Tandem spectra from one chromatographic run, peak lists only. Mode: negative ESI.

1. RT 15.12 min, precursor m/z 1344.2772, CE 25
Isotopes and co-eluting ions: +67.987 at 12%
Mass,norm. int.
648.633,100
392.392,10
263.241,4
237.225,3

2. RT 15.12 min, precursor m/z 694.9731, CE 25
Mass,norm. int.
648.633,100
649.636,34
392.392,27
263.239,12
366.377,10
349.351,8
237.223,8
618.626,8
367.362,7
648.758,5
393.394,4
616.601,4
408.388,3

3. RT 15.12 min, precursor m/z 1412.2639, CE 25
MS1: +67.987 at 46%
Mass,norm. int.
112.985,100
145.048,11
128.441,10
95.536,10
111.113,10
160.706,9
75.330,9

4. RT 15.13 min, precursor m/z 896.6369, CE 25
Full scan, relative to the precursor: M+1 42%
Mass,norm. int.
281.249,100
828.651,32
367.359,30
281.282,6
366.752,5
855.975,4
278.828,3
188.139,3

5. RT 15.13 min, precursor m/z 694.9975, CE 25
Mass,norm. int.
648.633,100
649.637,31
392.392,26
618.624,9
237.224,8
366.376,8
263.239,7
367.362,6
349.350,6
648.757,5
408.387,3

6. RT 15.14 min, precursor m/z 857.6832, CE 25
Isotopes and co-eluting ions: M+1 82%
Mass,norm. int.
797.657,100
281.250,29
282.252,16
168.043,15
349.239,10
208.815,9

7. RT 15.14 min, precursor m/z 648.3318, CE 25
Mass,norm. int.
392.391,100
237.223,32
263.239,32
366.376,26
618.622,23
349.349,23
367.360,18
408.387,16
616.606,14
600.612,9
266.248,4

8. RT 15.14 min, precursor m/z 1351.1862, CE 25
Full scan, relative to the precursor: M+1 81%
Mass,norm. int.
1351.184,100
217.141,17
1218.130,12
623.324,12

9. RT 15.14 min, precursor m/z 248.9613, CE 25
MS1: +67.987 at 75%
Mass,norm. int.
112.985,100

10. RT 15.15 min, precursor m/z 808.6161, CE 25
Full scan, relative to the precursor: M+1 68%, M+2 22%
Mass,norm. int.
115.920,100
158.975,75
100.933,14
116.928,4

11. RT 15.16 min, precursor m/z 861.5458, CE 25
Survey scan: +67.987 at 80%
Mass,norm. int.
801.682,100
215.998,45
793.555,42
167.046,28
226.087,26
254.308,26
143.834,24
105.086,23

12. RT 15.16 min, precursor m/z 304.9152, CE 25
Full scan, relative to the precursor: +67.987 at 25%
Mass,norm. int.
174.956,100
146.961,16
304.914,3

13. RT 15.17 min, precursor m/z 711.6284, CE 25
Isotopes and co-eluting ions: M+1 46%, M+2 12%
Mass,norm. int.
402.252,100
292.157,95
236.059,93
286.006,93
150.914,81

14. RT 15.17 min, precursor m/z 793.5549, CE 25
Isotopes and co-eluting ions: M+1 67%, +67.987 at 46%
Mass,norm. int.
793.553,100
747.555,92
103.919,89
509.320,54
185.950,42
87.925,36
159.934,30
177.957,25
301.899,19
115.943,19
685.508,18
513.311,17
749.569,17
123.946,16
104.927,16
141.960,14
733.555,13
239.287,12
81.108,12
342.222,11
421.686,11
145.087,11
78.976,10

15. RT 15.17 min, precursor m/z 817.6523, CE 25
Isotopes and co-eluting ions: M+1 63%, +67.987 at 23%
Mass,norm. int.
817.654,100
269.250,4
773.667,3
281.248,3
717.309,3
210.817,3
260.179,3
258.133,2

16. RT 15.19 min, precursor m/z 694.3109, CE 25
Mass,norm. int.
648.633,100
392.391,19
237.224,6
618.623,6
263.240,6
367.360,4
215.906,3
366.376,3

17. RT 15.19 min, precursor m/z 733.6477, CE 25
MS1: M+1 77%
Mass,norm. int.
84.008,100
648.639,37
82.953,34
499.431,27
144.153,25

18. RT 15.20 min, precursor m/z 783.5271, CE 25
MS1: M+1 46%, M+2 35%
Mass,norm. int.
783.531,100
103.919,98
503.285,74
175.921,50
149.905,48
386.155,34
122.893,33
499.291,31
336.344,31
121.119,30
254.936,30
166.115,28
105.078,27

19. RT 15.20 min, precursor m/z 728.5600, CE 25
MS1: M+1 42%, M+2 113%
Mass,norm. int.
78.918,100
281.250,43
214.981,11
113.076,6
435.067,6

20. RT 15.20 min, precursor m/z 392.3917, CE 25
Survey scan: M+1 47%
Mass,norm. int.
392.392,100
189.008,12
104.953,6
262.936,5
125.994,5
104.039,5

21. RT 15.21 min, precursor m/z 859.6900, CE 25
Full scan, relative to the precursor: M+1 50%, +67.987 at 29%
Mass,norm. int.
799.673,100
168.043,17
78.958,6
301.946,5
281.251,4
329.106,4
521.251,4
86.018,3

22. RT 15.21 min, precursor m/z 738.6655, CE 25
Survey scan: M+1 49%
Mass,norm. int.
89.024,100
214.022,8
214.001,7
303.235,6
102.946,4
207.865,4
373.830,4
252.777,4

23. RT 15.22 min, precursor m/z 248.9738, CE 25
Mass,norm. int.
112.985,100
248.974,75
180.911,4

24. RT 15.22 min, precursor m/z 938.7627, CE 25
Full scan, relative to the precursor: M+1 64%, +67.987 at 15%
Mass,norm. int.
281.250,100
938.761,41
255.233,17
215.192,4
253.219,4
375.232,3

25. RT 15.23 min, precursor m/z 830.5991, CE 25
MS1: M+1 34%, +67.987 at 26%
Mass,norm. int.
281.250,100
770.578,22
112.985,17
168.043,8
255.233,7
282.252,6
437.040,5

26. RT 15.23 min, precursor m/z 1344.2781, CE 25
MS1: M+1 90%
Mass,norm. int.
1042.794,100
740.930,92
574.917,88
163.910,85
487.555,82
486.998,82
324.092,79
301.944,75
114.898,74
375.943,73
219.969,72

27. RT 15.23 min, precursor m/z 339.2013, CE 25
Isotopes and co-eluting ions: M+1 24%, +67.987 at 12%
Mass,norm. int.
339.201,100
214.912,8
203.936,6
202.965,5
112.985,4
276.008,4
269.737,4
165.008,3

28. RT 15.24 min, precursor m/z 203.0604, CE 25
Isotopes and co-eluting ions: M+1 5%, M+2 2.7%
Mass,norm. int.
161.013,100
203.060,26
118.966,9
114.938,8
158.998,6
156.998,6
160.892,4

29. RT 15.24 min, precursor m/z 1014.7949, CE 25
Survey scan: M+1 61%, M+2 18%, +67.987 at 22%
Mass,norm. int.
303.234,100
1014.792,47
329.249,39
259.244,10
303.197,7
78.958,5
364.654,4

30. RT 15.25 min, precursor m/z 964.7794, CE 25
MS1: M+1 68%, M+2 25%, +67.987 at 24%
Mass,norm. int.
281.250,100
964.777,31
255.233,7
700.532,4

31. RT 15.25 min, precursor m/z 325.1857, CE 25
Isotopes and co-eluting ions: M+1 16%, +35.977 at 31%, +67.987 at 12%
Mass,norm. int.
325.185,100
189.008,28
104.953,5
146.961,5
301.908,4
279.855,3
126.904,2
113.858,2
302.151,2
294.943,2

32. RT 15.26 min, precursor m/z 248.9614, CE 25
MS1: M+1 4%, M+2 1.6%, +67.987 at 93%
Mass,norm. int.
112.985,100
180.910,4

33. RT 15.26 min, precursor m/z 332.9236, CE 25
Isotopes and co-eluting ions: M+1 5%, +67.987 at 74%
Mass,norm. int.
112.985,100
265.149,26
174.955,5
196.887,5
121.870,4
199.920,4
79.888,3

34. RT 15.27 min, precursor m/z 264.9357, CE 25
Mass,norm. int.
112.985,100
96.959,14
196.888,6
112.909,5

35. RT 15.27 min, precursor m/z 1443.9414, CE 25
Mass,norm. int.
253.218,100
279.234,45
152.995,44
78.958,37
217.840,21
717.455,20
772.240,15
253.799,14
181.197,14
484.822,14
644.984,13
288.705,13
1116.613,13
153.201,12
329.835,12

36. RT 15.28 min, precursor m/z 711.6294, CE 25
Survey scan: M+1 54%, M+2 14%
Mass,norm. int.
217.284,100
246.870,81
108.100,81
243.732,75
210.463,73
125.243,71

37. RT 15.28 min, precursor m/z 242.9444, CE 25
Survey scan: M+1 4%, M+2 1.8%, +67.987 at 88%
Mass,norm. int.
174.956,100
146.961,26

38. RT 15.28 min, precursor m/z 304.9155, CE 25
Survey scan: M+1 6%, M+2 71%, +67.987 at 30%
Mass,norm. int.
174.956,100
146.961,14
304.916,4

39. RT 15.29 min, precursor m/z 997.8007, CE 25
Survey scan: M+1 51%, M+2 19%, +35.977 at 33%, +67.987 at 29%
Mass,norm. int.
937.777,100
112.985,33
281.248,28
655.519,27
168.043,24
267.235,24
669.537,21
301.947,12
200.854,11
193.063,11
398.982,10
85.038,9

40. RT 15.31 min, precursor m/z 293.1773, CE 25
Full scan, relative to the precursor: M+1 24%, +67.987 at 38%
Mass,norm. int.
236.106,100
157.011,77
221.155,69
89.023,55
293.180,51
156.895,36
220.148,18
250.921,17
270.260,13
170.104,12

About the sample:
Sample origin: Homo sapiens
MS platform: ABI Sciex 6600 TripleTOF
Material: Cultured cells
Strain: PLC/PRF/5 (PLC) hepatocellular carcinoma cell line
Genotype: circLARP2 knockout
Sample: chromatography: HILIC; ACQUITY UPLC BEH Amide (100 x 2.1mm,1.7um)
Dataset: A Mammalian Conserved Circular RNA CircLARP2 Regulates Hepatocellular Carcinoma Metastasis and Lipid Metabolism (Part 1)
